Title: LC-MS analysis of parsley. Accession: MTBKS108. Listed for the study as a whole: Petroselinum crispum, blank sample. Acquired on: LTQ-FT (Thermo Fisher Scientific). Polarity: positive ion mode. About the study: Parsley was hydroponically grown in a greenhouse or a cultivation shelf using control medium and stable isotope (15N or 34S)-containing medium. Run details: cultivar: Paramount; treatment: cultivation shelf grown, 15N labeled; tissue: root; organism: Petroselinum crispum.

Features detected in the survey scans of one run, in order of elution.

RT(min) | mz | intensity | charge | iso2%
62.14 | 569.550 | 1.4e5 | - | -
62.14 | 563.831 | 1.4e5 | - | -
62.14 | 1122.357 | 1.3e5 | - | -
62.14 | 570.352 | 1.3e5 | - | -
62.14 | 564.722 | 1.0e5 | - | -
62.40 | 729.276 | 1.4e5 | 1 | -
62.40 | 583.364 | 3.5e4 | - | -
62.48 | 643.280 | 6.6e4 | - | -
62.56 | 583.259 | 1.6e5 | - | -
62.56 | 745.270 | 1.4e5 | 1 | -
62.56 | 653.492 | 3.6e4 | - | -
62.56 | 262.216 | 3.5e4 | - | -
62.64 | 657.298 | 1.2e5 | - | -
62.74 | 567.226 | 4.7e4 | - | -
62.74 | 615.291 | 4.7e4 | - | -
62.74 | 403.310 | 3.2e4 | - | -
62.74 | 805.286 | 1.8e4 | - | -
62.84 | 743.257 | 8.5e4 | - | -
62.84 | 800.275 | 5.7e4 | - | -
62.94 | 601.269 | 1.6e5 | - | -
62.94 | 631.280 | 1.2e5 | 1 | -
62.94 | 611.253 | 6.0e4 | - | -
62.94 | 645.256 | 1.7e4 | - | -
62.94 | 612.647 | 1.3e4 | - | -
63.03 | 843.104 | 2.0e4 | - | -
63.11 | 355.229 | 4.5e4 | - | -
63.11 | 719.350 | 1.9e4 | - | -
63.20 | 389.221 | 9.6e4 | - | -
63.20 | 581.246 | 4.8e4 | - | -
63.29 | 612.271 | 1.7e4 | - | -
63.38 | 759.290 | 8.1e4 | - | -
63.38 | 744.272 | 5.8e4 | - | -
63.38 | 601.257 | 1.6e4 | - | -
63.48 | 821.300 | 7.8e4 | 1 | 19
63.48 | 728.277 | 6.3e4 | - | -
63.48 | 820.303 | 2.0e4 | - | -
63.48 | 715.323 | 1.5e4 | - | -
63.48 | 673.223 | 1.2e4 | - | -
63.57 | 611.258 | 4.2e4 | - | -
63.57 | 553.245 | 3.4e4 | - | -
63.57 | 727.269 | 2.4e4 | - | -
63.65 | 568.246 | 1.2e5 | - | -
63.65 | 631.280 | 9.4e4 | 1 | -
63.65 | 393.203 | 6.6e4 | - | -
63.73 | 413.211 | 4.0e4 | - | -
63.73 | 317.281 | 3.0e4 | - | -
63.73 | 199.988 | 2.4e4 | - | -
63.73 | 227.982 | 1.7e4 | - | -
63.83 | 677.021 | 1.7e4 | - | -
63.83 | 565.158 | 1.4e4 | - | -
63.83 | 587.252 | 1.3e4 | - | -
63.92 | 407.232 | 8.3e4 | 1 | -
64.01 | 553.285 | 1.4e4 | - | -
64.10 | 626.289 | 4.6e4 | - | -
64.10 | 641.203 | 3.9e4 | - | -
64.18 | 743.256 | 3.9e4 | 1 | -
64.28 | 786.297 | 1.6e5 | - | -
64.28 | 579.232 | 1.3e5 | 1 | -
64.37 | 613.692 | 1.3e4 | - | -
64.46 | 728.279 | 5.9e4 | - | -
64.46 | 295.239 | 3.8e4 | - | -
64.46 | 233.190 | 2.6e4 | - | -
64.46 | 481.134 | 1.6e4 | - | -
64.46 | 239.068 | 1.1e4 | - | -
64.54 | 380.188 | 1.3e5 | - | -
64.54 | 241.158 | 1.2e5 | - | -
64.54 | 383.177 | 1.1e5 | 1 | -
64.54 | 273.130 | 6.7e4 | - | -
64.54 | 363.175 | 6.6e4 | - | -
64.54 | 383.200 | 5.5e4 | - | -
64.54 | 389.246 | 3.3e4 | - | -
64.54 | 562.952 | 3.1e4 | - | -
64.54 | 275.146 | 3.1e4 | - | -
64.54 | 962.241 | 3.0e4 | - | -
64.54 | 967.421 | 2.9e4 | - | -
64.54 | 750.207 | 2.6e4 | - | -
64.54 | 516.973 | 2.4e4 | - | -
64.54 | 562.073 | 2.2e4 | - | -
64.54 | 677.029 | 2.2e4 | - | -
64.54 | 1124.118 | 2.2e4 | - | -
64.54 | 612.646 | 2.0e4 | - | -
64.60 | 361.232 | 3.3e4 | - | -
64.60 | 759.294 | 2.3e4 | - | -
64.60 | 843.097 | 2.1e4 | - | -
64.60 | 589.266 | 2.0e4 | - | -
64.60 | 747.091 | 1.4e4 | - | -
64.60 | 481.777 | 1.2e4 | - | -
64.65 | 439.356 | 1.1e5 | 1 | -
64.65 | 795.451 | 5.9e4 | - | -
64.65 | 518.742 | 5.2e4 | - | -
64.65 | 984.963 | 2.6e4 | - | -
64.65 | 1056.426 | 1.9e4 | - | -
64.65 | 743.247 | 1.2e4 | - | -
64.70 | 395.201 | 5.9e4 | - | -
64.70 | 979.484 | 4.8e4 | 1 | -
64.70 | 526.729 | 4.6e4 | 2 | -
64.70 | 483.134 | 3.7e4 | - | -
64.70 | 633.399 | 3.1e4 | - | -
64.70 | 976.977 | 2.9e4 | - | -
64.70 | 339.092 | 2.2e4 | - | -
64.70 | 249.206 | 1.8e4 | - | -
64.74 | 601.267 | 4.2e4 | 1 | -
64.74 | 453.238 | 3.7e4 | - | -
64.79 | 455.254 | 2.0e4 | - | -
64.87 | 748.645 | 1.2e4 | - | -
64.94 | 803.274 | 1.6e4 | - | -
64.94 | 673.218 | 1.4e4 | - | -
65.03 | 657.257 | 1.5e4 | - | -
65.12 | 598.258 | 5.6e4 | - | -
65.12 | 763.281 | 4.9e4 | 1 | -
65.12 | 553.249 | 4.4e4 | - | -
65.19 | 967.423 | 1.7e4 | - | -
65.30 | 729.275 | 1.5e5 | 1 | 16
65.30 | 613.275 | 7.2e4 | - | -
65.30 | 609.238 | 3.3e4 | - | -
65.30 | 560.237 | 1.1e4 | - | -
65.38 | 566.230 | 3.4e4 | - | -
65.38 | 728.287 | 1.8e4 | - | -
65.57 | 581.254 | 1.7e4 | - | -
65.57 | 565.153 | 1.5e4 | - | -
65.57 | 562.072 | 1.4e4 | - | -
65.57 | 1122.359 | 1.2e4 | - | -
65.67 | 579.232 | 9.2e4 | 1 | -
65.67 | 389.330 | 6.5e4 | - | -
65.67 | 469.189 | 6.2e4 | - | -
65.67 | 419.233 | 1.7e4 | - | -
65.85 | 631.281 | 8.1e4 | - | -
65.85 | 453.237 | 5.7e4 | - | -
65.85 | 839.378 | 5.7e4 | - | -
65.94 | 537.259 | 4.8e4 | - | -
66.03 | 614.741 | 1.8e4 | - | -
66.03 | 1124.124 | 1.6e4 | - | -
66.11 | 1019.323 | 5.3e4 | - | -
66.11 | 563.834 | 1.3e4 | - | -
66.28 | 599.254 | 1.2e5 | 1 | 18
66.28 | 771.316 | 4.3e4 | - | -
66.45 | 719.348 | 5.8e4 | 1 | -
66.45 | 609.238 | 3.8e4 | - | -
66.45 | 568.246 | 2.7e4 | - | -
66.45 | 613.277 | 1.5e4 | - | -
66.60 | 561.198 | 1.5e4 | - | -
66.67 | 567.370 | 5.8e4 | 1 | -
66.67 | 403.299 | 1.7e4 | - | -
66.76 | 319.297 | 1.2e5 | - | -
66.76 | 347.234 | 8.8e4 | - | -
66.76 | 967.419 | 1.5e4 | - | -
66.85 | 539.233 | 1.6e5 | - | -
66.85 | 627.220 | 3.8e4 | - | -
66.94 | 487.230 | 1.7e4 | 2 | -
67.10 | 611.259 | 4.0e4 | - | -
67.10 | 771.319 | 3.6e4 | 1 | -
67.10 | 598.258 | 1.8e4 | - | -
67.10 | 669.290 | 1.2e4 | - | -
67.19 | 407.232 | 3.2e4 | - | -
67.19 | 357.244 | 1.4e4 | - | -
67.26 | 755.313 | 5.5e4 | - | -
67.26 | 379.237 | 4.4e4 | 1 | -
67.26 | 562.953 | 2.5e4 | - | -
67.34 | 651.286 | 4.6e4 | - | -
67.34 | 561.195 | 1.9e4 | - | -
67.34 | 488.238 | 1.2e4 | - | -
67.42 | 893.335 | 3.0e4 | - | -
67.42 | 741.278 | 2.8e4 | - | -
67.42 | 967.409 | 1.6e4 | - | -
67.51 | 521.276 | 3.6e4 | - | -
67.51 | 1071.402 | 1.7e4 | - | -
67.51 | 520.715 | 1.5e4 | - | -
67.61 | 1018.326 | 5.3e4 | - | -
67.61 | 1041.389 | 2.3e4 | - | -
67.61 | 843.095 | 1.8e4 | - | -
67.69 | 363.242 | 1.1e5 | 1 | -
67.69 | 599.255 | 9.6e4 | 1 | 25
67.69 | 566.231 | 6.5e4 | - | -
67.69 | 595.367 | 3.4e4 | - | -
67.69 | 345.231 | 3.2e4 | - | -
67.69 | 1127.635 | 1.3e4 | - | -
67.78 | 612.643 | 1.2e4 | - | -
67.87 | 578.227 | 6.5e4 | - | -
67.87 | 611.221 | 6.2e4 | - | -
67.87 | 577.217 | 5.6e4 | - | -
67.87 | 593.211 | 3.8e4 | - | -
67.87 | 435.226 | 2.6e4 | - | -
67.87 | 565.211 | 2.4e4 | - | -
67.87 | 553.243 | 1.1e4 | - | -
67.96 | 685.252 | 5.2e4 | - | -
68.11 | 927.492 | 6.6e4 | - | -
68.11 | 944.517 | 5.3e4 | - | -
68.11 | 871.354 | 4.9e4 | - | -
68.11 | 683.290 | 1.8e4 | - | -
68.11 | 803.280 | 1.4e4 | - | -
68.11 | 568.242 | 1.1e4 | - | -
68.18 | 847.277 | 3.5e4 | - | -
68.25 | 649.203 | 7.0e4 | 1 | -
68.25 | 644.247 | 5.8e4 | 1 | -
68.25 | 665.178 | 5.1e4 | 1 | -
68.25 | 461.158 | 1.8e4 | - | -
68.30 | 967.422 | 1.9e4 | - | -
68.30 | 673.219 | 1.6e4 | - | -
68.30 | 373.226 | 1.5e4 | - | -
68.36 | 587.242 | 9.4e4 | 1 | -
68.36 | 379.170 | 1.6e4 | - | -
68.36 | 411.197 | 1.1e4 | - | -
68.44 | 579.286 | 8.8e4 | - | -
68.44 | 488.238 | 3.7e4 | - | -
68.54 | 717.333 | 2.6e4 | - | -
68.61 | 405.216 | 1.3e5 | - | -
68.61 | 567.228 | 9.6e4 | - | -
68.61 | 381.242 | 1.2e4 | - | -
68.78 | 611.254 | 9.4e4 | - | -
68.78 | 707.288 | 8.1e4 | - | -
68.78 | 552.251 | 6.5e4 | - | -
68.78 | 341.250 | 2.5e4 | - | -
68.78 | 612.643 | 1.5e4 | - | -
68.87 | 961.303 | 4.3e4 | - | -
68.87 | 391.284 | 1.9e4 | - | -
68.96 | 343.266 | 2.2e4 | - | -
68.96 | 748.648 | 1.3e4 | - | -
69.04 | 709.327 | 5.1e4 | - | -
69.04 | 580.251 | 2.4e4 | - | -
69.11 | 624.272 | 1.4e5 | - | -
69.11 | 669.272 | 3.8e4 | - | -
69.11 | 803.278 | 1.3e4 | - | -
69.11 | 521.257 | 1.2e4 | - | -
69.38 | 714.308 | 5.0e4 | - | -
69.38 | 489.227 | 3.4e4 | - | -
69.38 | 599.253 | 2.7e4 | - | -
69.38 | 327.271 | 2.1e4 | - | -
69.38 | 651.442 | 1.2e4 | - | -
69.47 | 439.258 | 1.5e5 | 1 | -
69.47 | 421.247 | 6.6e4 | 1 | -
69.47 | 461.240 | 4.9e4 | - | -
69.47 | 399.143 | 3.4e4 | - | -
69.47 | 455.253 | 3.1e4 | - | -
69.47 | 477.209 | 2.6e4 | - | -
69.47 | 355.231 | 1.2e4 | - | -
69.57 | 551.233 | 8.3e4 | - | -
69.57 | 391.236 | 3.3e4 | - | -
69.65 | 657.296 | 1.1e5 | - | -
69.65 | 613.275 | 9.9e4 | - | -
69.65 | 719.349 | 8.0e4 | - | -
69.65 | 198.185 | 2.9e4 | - | -
69.72 | 729.276 | 1.3e5 | - | -
69.72 | 651.284 | 6.8e4 | - | -
69.72 | 507.266 | 5.8e4 | - | -
69.72 | 611.254 | 3.8e4 | - | -
69.79 | 439.358 | 4.1e4 | - | -
69.79 | 637.150 | 2.0e4 | - | -
69.79 | 325.210 | 1.1e4 | - | -
69.94 | 275.177 | 4.2e4 | - | -
70.00 | 1124.106 | 1.0e5 | - | -
70.05 | 554.339 | 1.4e5 | - | -
70.05 | 553.424 | 1.3e5 | - | -
70.05 | 519.211 | 1.3e5 | - | -
70.05 | 553.029 | 7.7e4 | - | -
70.05 | 535.239 | 7.4e4 | - | -
70.05 | 520.339 | 7.3e4 | - | -
70.05 | 554.448 | 6.2e4 | - | -
70.05 | 554.537 | 4.3e4 | - | -
70.09 | 110.652 | 1.3e5 | - | -
70.09 | 748.641 | 1.3e5 | - | -
70.09 | 480.494 | 1.1e5 | - | -
70.09 | 520.714 | 1.1e5 | - | -
70.09 | 552.966 | 1.1e5 | - | -
70.09 | 563.836 | 1.0e5 | - | -
70.09 | 562.073 | 9.7e4 | - | -
70.09 | 518.839 | 8.3e4 | - | -
70.13 | 553.074 | 1.5e5 | 1 | -
70.13 | 552.995 | 1.4e5 | - | -
70.13 | 553.508 | 1.3e5 | - | -
70.13 | 553.454 | 1.1e5 | - | -
70.13 | 560.756 | 1.0e5 | - | -
70.13 | 552.938 | 9.6e4 | - | -
70.13 | 518.469 | 8.6e4 | - | -
70.13 | 516.976 | 8.1e4 | - | -
70.13 | 518.334 | 5.9e4 | - | -
70.18 | 519.593 | 5.9e4 | - | -
70.18 | 610.559 | 5.6e4 | - | -
70.52 | 721.481 | 6.8e4 | - | -
70.52 | 657.284 | 5.1e4 | - | -
70.52 | 324.207 | 4.3e4 | - | -
70.52 | 249.206 | 1.1e4 | - | -
70.61 | 485.286 | 3.6e4 | - | -
70.70 | 636.293 | 1.2e4 | - | -
70.79 | 407.232 | 1.2e5 | 1 | -
70.79 | 172.073 | 2.3e4 | - | -
70.87 | 641.302 | 8.3e4 | - | -
70.87 | 586.244 | 1.9e4 | - | -
70.87 | 651.155 | 1.6e4 | - | -
70.96 | 579.287 | 7.9e4 | - | -
70.96 | 449.248 | 3.7e4 | - | -
70.96 | 609.236 | 2.0e4 | - | -
71.08 | 487.138 | 6.8e4 | - | -
71.08 | 685.294 | 1.6e4 | - | -
71.08 | 518.839 | 1.6e4 | - | -
71.14 | 1015.435 | 1.5e5 | 1 | -
71.14 | 161.070 | 6.5e4 | - | -
71.14 | 409.248 | 3.5e4 | - | -
71.14 | 373.213 | 2.4e4 | - | -
71.14 | 232.036 | 2.2e4 | - | -
71.19 | 258.039 | 6.4e4 | - | -
71.19 | 731.271 | 4.5e4 | - | -
71.19 | 391.283 | 3.4e4 | - | -
71.19 | 713.257 | 3.0e4 | - | -
71.19 | 520.462 | 1.4e4 | - | -
71.19 | 217.012 | 1.4e4 | - | -
71.19 | 517.964 | 1.3e4 | - | -
71.26 | 359.234 | 7.7e4 | - | -
71.26 | 581.248 | 6.6e4 | - | -
71.26 | 551.232 | 2.8e4 | - | -
71.26 | 1120.605 | 2.5e4 | - | -
71.26 | 439.259 | 1.9e4 | - | -
71.34 | 635.292 | 5.1e4 | - | -
71.41 | 494.233 | 6.1e4 | - | -
71.41 | 863.328 | 5.3e4 | 1 | -
71.41 | 598.259 | 3.1e4 | - | -
71.41 | 258.076 | 2.4e4 | - | -
71.49 | 893.335 | 9.4e4 | 1 | -
71.49 | 593.304 | 8.0e4 | - | -
71.49 | 202.026 | 4.1e4 | - | -
71.49 | 243.052 | 4.0e4 | - | -
71.49 | 455.252 | 1.8e4 | - | -
71.55 | 405.216 | 4.3e4 | - | -
71.55 | 843.097 | 2.2e4 | - | -
71.59 | 497.310 | 7.9e4 | 1 | -
71.59 | 567.228 | 5.4e4 | 1 | -
71.59 | 651.156 | 2.0e4 | - | -
71.65 | 699.355 | 8.8e4 | 1 | -
71.65 | 353.268 | 8.1e4 | - | -
71.65 | 515.321 | 6.8e4 | - | -
71.65 | 715.331 | 4.1e4 | - | -
71.65 | 343.266 | 2.6e4 | - | -
71.65 | 198.185 | 2.5e4 | - | -
71.65 | 731.293 | 1.5e4 | - | -
71.72 | 967.414 | 1.9e4 | - | -
71.80 | 597.276 | 1.0e5 | 1 | -
71.80 | 423.227 | 2.8e4 | - | -
71.80 | 453.237 | 1.7e4 | - | -
71.89 | 349.213 | 5.5e4 | - | -
71.89 | 407.232 | 4.3e4 | - | -
71.89 | 565.156 | 1.1e4 | - | -
72.06 | 279.093 | 3.7e4 | - | -
72.21 | 517.305 | 5.8e4 | - | -
72.26 | 653.432 | 4.1e4 | - | -
72.26 | 516.972 | 1.2e4 | - | -
72.30 | 587.243 | 5.8e4 | 1 | -
72.30 | 385.165 | 1.1e4 | - | -
72.33 | 432.238 | 1.2e5 | 1 | -
72.33 | 267.122 | 5.1e4 | - | -
72.33 | 285.133 | 2.4e4 | - | -
72.33 | 675.751 | 1.6e4 | - | -
72.33 | 325.210 | 1.1e4 | - | -
72.39 | 409.162 | 1.3e5 | 1 | -
72.39 | 795.333 | 1.1e5 | 1 | 12
72.39 | 418.222 | 3.4e4 | 1 | -
72.39 | 327.271 | 3.0e4 | - | -
72.46 | 345.231 | 2.0e4 | - | -
72.52 | 271.188 | 6.5e4 | - | -
72.52 | 469.271 | 2.6e4 | - | -
72.61 | 249.206 | 1.1e5 | 1 | -
72.69 | 425.242 | 2.6e4 | - | -
72.76 | 341.250 | 3.0e4 | - | -
72.76 | 585.219 | 2.5e4 | - | -
73.04 | 519.211 | 9.2e4 | - | -
73.09 | 517.718 | 1.3e5 | - | -
73.09 | 562.953 | 1.3e5 | - | -
73.09 | 843.093 | 1.3e5 | - | -
73.09 | 524.134 | 1.1e5 | - | -
73.09 | 643.215 | 9.4e4 | - | -
73.09 | 561.194 | 9.2e4 | - | -
73.09 | 750.208 | 8.9e4 | - | -
73.09 | 1124.104 | 8.4e4 | - | -
73.09 | 612.646 | 8.1e4 | - | -
73.09 | 1127.647 | 5.9e4 | - | -
73.16 | 962.249 | 1.3e5 | - | -
73.16 | 650.176 | 1.2e5 | 2 | -
73.16 | 959.679 | 1.0e5 | - | -
73.16 | 560.321 | 9.2e4 | - | -
73.16 | 677.022 | 7.0e4 | - | -
73.16 | 747.088 | 6.5e4 | - | -
73.16 | 253.116 | 5.1e4 | - | -
73.22 | 518.838 | 5.6e4 | - | -
73.22 | 253.121 | 3.6e4 | - | -
73.44 | 377.208 | 1.3e5 | - | -
73.51 | 477.273 | 5.8e4 | - | -
73.60 | 829.419 | 9.6e4 | - | -
73.60 | 979.438 | 3.2e4 | - | -
73.70 | 653.430 | 1.6e5 | 1 | -
73.70 | 379.206 | 3.4e4 | - | -
73.70 | 567.226 | 2.2e4 | - | -
73.78 | 361.226 | 1.1e5 | - | -
73.78 | 383.207 | 2.3e4 | - | -
73.78 | 554.253 | 2.2e4 | - | -
73.86 | 363.229 | 6.4e4 | - | -
73.94 | 635.291 | 5.8e4 | - | -
74.02 | 677.018 | 1.4e4 | - | -
74.09 | 243.174 | 6.6e4 | - | -
74.09 | 364.193 | 6.4e4 | - | -
74.09 | 391.237 | 5.8e4 | - | -
74.09 | 367.182 | 4.8e4 | - | -
74.09 | 275.146 | 4.7e4 | - | -
